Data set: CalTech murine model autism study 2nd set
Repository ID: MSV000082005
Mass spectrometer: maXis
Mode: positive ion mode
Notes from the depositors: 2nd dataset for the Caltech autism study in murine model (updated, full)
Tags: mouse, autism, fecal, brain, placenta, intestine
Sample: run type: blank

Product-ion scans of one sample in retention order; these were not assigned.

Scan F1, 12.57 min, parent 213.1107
strong (>30%): 213.108
medium (5-30%): 130.083 195.139 189.976 170.193 188.951

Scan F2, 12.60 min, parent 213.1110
strong (>30%): 213.111 130.086
medium (5-30%): 154.167 195.984 83.084 137.964

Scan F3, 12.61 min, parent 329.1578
strong (>30%): 329.155 263.890 262.890
medium (5-30%): 162.906 281.895 128.963 258.888 283.148 186.202 286.969 169.066 187.046 314.192 304.690 259.165 285.858 305.673 230.888 261.888 188.113 237.910 286.903 235.897 289.897 307.010 158.963 209.905 212.971 282.904 312.143 279.902 96.995 208.915 249.907 264.884 288.957

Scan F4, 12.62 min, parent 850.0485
strong (>30%): 808.001 850.052
medium (5-30%): 809.005 675.990 233.177 676.984 847.589
weak (<5%): 846.593 805.508 236.952 751.300 87.044 391.937

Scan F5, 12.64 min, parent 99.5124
strong (>30%): 97.011
medium (5-30%): 98.006 88.003 92.948

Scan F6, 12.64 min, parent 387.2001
strong (>30%): 387.198 385.259
medium (5-30%): 385.291 385.196 133.085 342.005 341.176 149.027 148.048 226.803 169.913 135.120 80.943 136.967 339.346 380.834 90.979 135.969 167.080 82.950 318.984 328.825 80.925 209.177
weak (<5%): 270.877 301.075 163.967 253.919 340.770 343.194 190.907 143.015 331.270 234.000 361.863

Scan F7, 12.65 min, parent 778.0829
strong (>30%): 693.986 778.089 736.041 87.043
medium (5-30%): 775.562 776.554 264.269 694.963 444.674 317.934 185.115 282.827 712.139 287.183 286.818 403.272 456.401 776.453 355.064 541.964 744.179 561.966 695.380 115.076 372.104 737.004 775.524 449.954 416.319 574.379 698.464 435.357 223.074 229.138 720.927 745.183

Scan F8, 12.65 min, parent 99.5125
strong (>30%): 97.008 88.007
medium (5-30%): 96.008 74.939

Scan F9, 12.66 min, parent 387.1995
strong (>30%): 387.202 385.255 385.301
medium (5-30%): 270.298 162.919 221.848 252.872 228.894 284.811 355.831 311.814 80.950 264.064 341.196 300.810 340.346 381.820 385.361 183.026 198.055 117.985 133.974 218.911 330.896 363.813 283.146 314.806 371.247 382.804 233.907 339.338 178.998 238.878 248.909 297.095

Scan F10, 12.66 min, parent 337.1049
strong (>30%): 337.107
medium (5-30%): 335.179 321.312 286.690 324.246 277.882 306.900 165.054 270.874 218.118 188.856 335.147 266.967 206.191 334.903 335.335 168.980

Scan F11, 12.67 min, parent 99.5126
strong (>30%): 88.004 97.011
medium (5-30%): 96.055 92.948 96.116
weak (<5%): 80.941

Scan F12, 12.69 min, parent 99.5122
strong (>30%): 97.009
medium (5-30%): 88.003 98.008 83.089

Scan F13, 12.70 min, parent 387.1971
strong (>30%): 387.200
medium (5-30%): 385.271 339.340 233.180 361.830 188.072 130.983 321.823 329.754 342.772 342.207 383.794 171.007 383.702 103.940 83.085 162.905 223.064 137.943 269.227 385.203
weak (<5%): 329.923 341.194 149.981 221.870 80.948 133.062 133.970 208.824 325.981 113.058 330.957 363.872 338.345 294.173 342.040

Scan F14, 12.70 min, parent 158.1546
strong (>30%): 158.153
medium (5-30%): 115.963 133.974 90.977 124.994 135.971 151.981 115.087

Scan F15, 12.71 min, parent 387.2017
strong (>30%): 387.200
medium (5-30%): 385.260 341.199 167.068 347.012 271.977 339.347 149.021 385.203 385.353 80.950 195.069 362.848 286.976 385.172
weak (<5%): 189.004 285.196 135.001 297.037 284.812 300.811 344.814 365.188 158.993 380.841 154.135 341.854 379.826 115.958 142.127 344.121 190.898 298.814 164.963 222.864 343.377

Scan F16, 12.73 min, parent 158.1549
strong (>30%): 158.156
medium (5-30%): 135.971 83.084 115.971 116.109 133.977

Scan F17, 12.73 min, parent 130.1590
strong (>30%): 130.157 111.019
medium (5-30%): 97.014 84.042 119.977 109.018 120.962 121.951 118.958

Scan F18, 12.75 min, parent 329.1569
strong (>30%): 329.155 263.895
medium (5-30%): 281.900 286.900 283.146 283.911 235.896 302.820 174.994 317.694 286.315 171.139 111.090 85.099 256.871 245.875 233.898 304.927 265.865 274.227 282.905 327.248 209.022 271.114 149.062 231.890 264.892 284.821 284.852 284.908 258.883 212.885 290.833 157.033 194.844 208.916

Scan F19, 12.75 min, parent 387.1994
strong (>30%): 387.197 385.256 385.291
medium (5-30%): 339.348 385.200 107.038 330.842 149.021 339.213 263.157 82.944 97.063 325.322 370.838 140.988 80.947 207.095 328.064 215.886 190.901 255.937 265.250 329.213 285.073 341.188 125.092 220.840 278.997 357.806 160.909 244.889 260.950 384.252 206.884 281.035 283.152

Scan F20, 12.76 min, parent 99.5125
strong (>30%): 97.010
medium (5-30%): 88.006 98.005 89.001 97.041 97.088 83.090 95.035

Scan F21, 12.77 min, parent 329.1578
strong (>30%): 329.159 281.903
medium (5-30%): 283.160 263.888 162.911 282.905 280.905 235.893 252.909 158.967 309.203 284.814 285.132 304.879 265.893 283.826 255.908 269.084 282.828 154.095 232.855 252.166 266.893 305.699 238.898 327.365 193.881 262.902 308.217 278.965 286.906 327.131 327.213 327.287 202.948 305.904

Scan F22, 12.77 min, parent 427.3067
strong (>30%): 427.304
medium (5-30%): 425.219 234.033 184.890 80.947 405.288 193.013 199.073 228.976 242.828 284.807 252.814 282.893 383.222 379.958 386.803 115.036 189.780 310.894 324.784 379.182 343.891 425.103 425.297 242.012 325.326 408.306 264.269 322.805 341.302 382.759 382.832 374.793 425.268
weak (<5%): 140.066 235.873

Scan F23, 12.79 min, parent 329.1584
strong (>30%): 329.158
medium (5-30%): 263.898 281.905 162.904 283.151 212.878 288.905 190.912 279.893 285.172 296.674 117.957 302.832 139.989 255.900 179.040 244.881 133.104 169.017 223.875 118.968 228.902 283.946 221.879 253.876 269.915 235.895 283.912 316.195 327.241 77.006 265.896 279.919 280.906 308.885 118.957

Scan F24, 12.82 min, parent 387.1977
strong (>30%): 387.198 385.254
medium (5-30%): 338.343 341.197 180.876 163.970 132.107 80.946 82.942 118.084 318.991 348.008 283.016 361.819 383.101 97.066 273.024 222.105 257.077 295.174 344.780 95.086 184.889 341.893 210.887 324.987 343.815
weak (<5%): 189.008 133.972 357.814 382.771

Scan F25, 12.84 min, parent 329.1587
strong (>30%): 329.158
medium (5-30%): 263.900 281.899 327.216 194.870 230.891 224.000 85.092 296.678 80.947 327.288 132.037 254.146 297.679 250.896 295.677 90.977 205.888 305.193 308.263 327.188 190.900 313.287 198.108 213.887 282.885 184.894 287.135 273.187 117.960 247.071 262.897 264.899 304.916 162.904 261.898

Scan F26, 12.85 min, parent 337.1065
strong (>30%): 337.103
medium (5-30%): 200.203 335.220 190.896 279.152 297.985 204.888 95.087 293.202 304.314 245.880 312.898 222.874 150.123 161.177 191.092

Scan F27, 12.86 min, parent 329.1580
strong (>30%): 329.158
medium (5-30%): 263.893 258.890 281.908 240.874 162.909 235.891 234.896 304.926 190.900 283.153 229.881 253.912 259.875 158.914 310.315 302.807 220.015 312.138 158.959 284.800 308.185 80.949 241.019 265.881 288.108 320.242 113.098 222.883 254.889 191.108 242.848 286.906 325.963 222.859 262.892

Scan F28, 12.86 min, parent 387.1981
strong (>30%): 387.199
medium (5-30%): 385.252 385.302 342.772 341.176 339.341 157.156 385.132 385.355 184.893 97.065 355.067 80.949 332.186 123.924 189.131 225.122 257.898 363.828
weak (<5%): 109.064 157.992 220.821 385.381 351.838 261.135 285.817 115.963 328.818 331.815 193.087 161.968 213.008 315.062 340.847 246.244 385.190

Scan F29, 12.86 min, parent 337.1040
strong (>30%): 337.106
medium (5-30%): 321.313 199.077 139.149 242.863 268.276 214.990 224.204 212.199 165.121 145.106 250.184 319.782 334.968 162.996 241.229 290.876 158.010 177.993 137.132 186.875 335.222 165.922 222.101 256.143 156.133
weak (<5%): 215.077

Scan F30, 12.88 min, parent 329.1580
strong (>30%): 329.157
medium (5-30%): 263.888 230.892 253.904 235.893 240.876 281.895 154.025 210.048 210.819 227.906 327.247 327.202 262.893 294.178 302.688 308.188 231.872 259.017 143.145 273.133 281.798 280.904 151.110 184.887 283.114 284.814 305.690 305.971 223.863 180.923 286.826 311.945
weak (<5%): 211.016 284.150 135.002
